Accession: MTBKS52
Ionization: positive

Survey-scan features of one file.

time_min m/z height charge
0.71 513.810 9.4e0 -
0.72 270.949 5.4e1 -
0.72 222.909 2.9e1 -
0.72 242.001 2.7e1 -
0.72 224.903 2.1e1 -
0.72 328.904 2.0e1 -
0.72 422.885 1.1e1 -
0.73 149.958 3.2e1 -
0.73 115.989 1.8e1 -
0.73 245.867 1.6e1 -
0.73 102.020 8.1e0 -
0.74 107.960 9.0e0 -
0.77 1115.480 4.2e1 -
0.78 630.688 3.8e1 -
0.78 1291.389 2.9e1 -
0.79 1012.478 4.3e1 -
0.79 915.567 3.3e1 -
0.84 298.991 3.8e1 -
0.84 176.891 2.7e1 -
0.85 131.054 5.0e1 -
0.85 120.068 4.3e1 -
0.86 118.087 5.6e1 -
0.86 149.063 5.0e1 -
0.87 222.994 1.0e1 -
0.88 305.969 1.4e1 -
0.89 159.051 3.1e1 -
0.89 203.054 2.3e1 -
0.89 726.980 1.5e1 -
0.90 130.967 1.3e1 -
0.93 1227.363 5.0e1 -
0.93 503.207 4.7e1 -
0.94 109.029 5.6e1 -
0.94 527.157 3.3e1 -
0.94 1190.436 3.0e1 -
0.95 883.252 5.0e1 -
0.95 112.050 4.7e1 -
0.95 514.122 4.6e1 -
0.95 366.117 3.2e1 -
0.95 106.052 1.5e1 -
0.96 275.997 5.2e1 -
0.96 354.105 3.3e1 -
0.96 837.136 4.6e1 -
0.96 805.183 3.0e1 -
0.96 354.109 2.7e1 -
0.96 475.168 1.9e1 -
0.97 799.127 3.0e1 -
0.97 1216.213 1.8e1 -
0.98 797.129 4.3e1 -
0.98 553.057 3.9e1 -
0.98 531.061 3.4e1 -
0.98 499.112 3.0e1 -
0.98 798.121 1.3e1 -
0.99 836.138 3.5e1 -
0.99 175.118 1.0e1 -
1.01 306.009 2.3e1 -
1.01 433.995 1.4e1 -
1.01 174.888 1.7e1 -
1.02 495.016 3.7e1 -
1.02 322.970 2.5e1 -
1.03 184.076 1.7e1 -
1.03 101.024 7.7e0 -
1.04 185.008 3.9e1 -
1.06 105.109 1.1e1 -
1.10 322.974 3.8e1 -
1.10 543.120 2.3e1 -
1.10 303.034 1.5e1 -
1.10 128.951 1.3e1 -
1.11 157.015 2.4e1 -
1.11 134.046 1.5e1 -
1.12 321.970 3.1e1 -
1.12 293.006 1.3e1 -
1.12 322.089 1.2e1 -
1.12 177.962 1.2e1 -
1.12 189.042 1.8e1 -
1.14 247.045 1.9e1 -
1.15 362.998 3.0e1 -
1.15 393.979 1.4e1 -
1.18 102.093 2.1e1 -
1.18 147.078 1.7e1 -
1.18 230.991 1.1e1 -
1.18 145.048 7.2e0 -
1.18 382.082 3.3e1 -
1.20 383.088 2.8e1 -
1.20 365.109 1.9e1 -
1.20 495.023 1.5e1 -
1.20 102.058 9.7e0 -
1.20 134.053 9.1e0 -
1.21 205.946 8.6e0 -
1.22 130.968 2.1e1 -
1.22 259.967 1.2e1 -
1.23 396.042 2.3e1 -
1.23 113.962 2.2e1 -
1.24 277.109 3.1e1 -
1.25 128.951 1.5e1 -
1.26 142.966 8.1e0 -
1.27 145.969 1.4e1 -
1.28 460.205 1.9e1 -
1.29 128.954 2.4e1 -
1.29 306.013 8.8e0 -
1.29 136.067 3.0e1 -
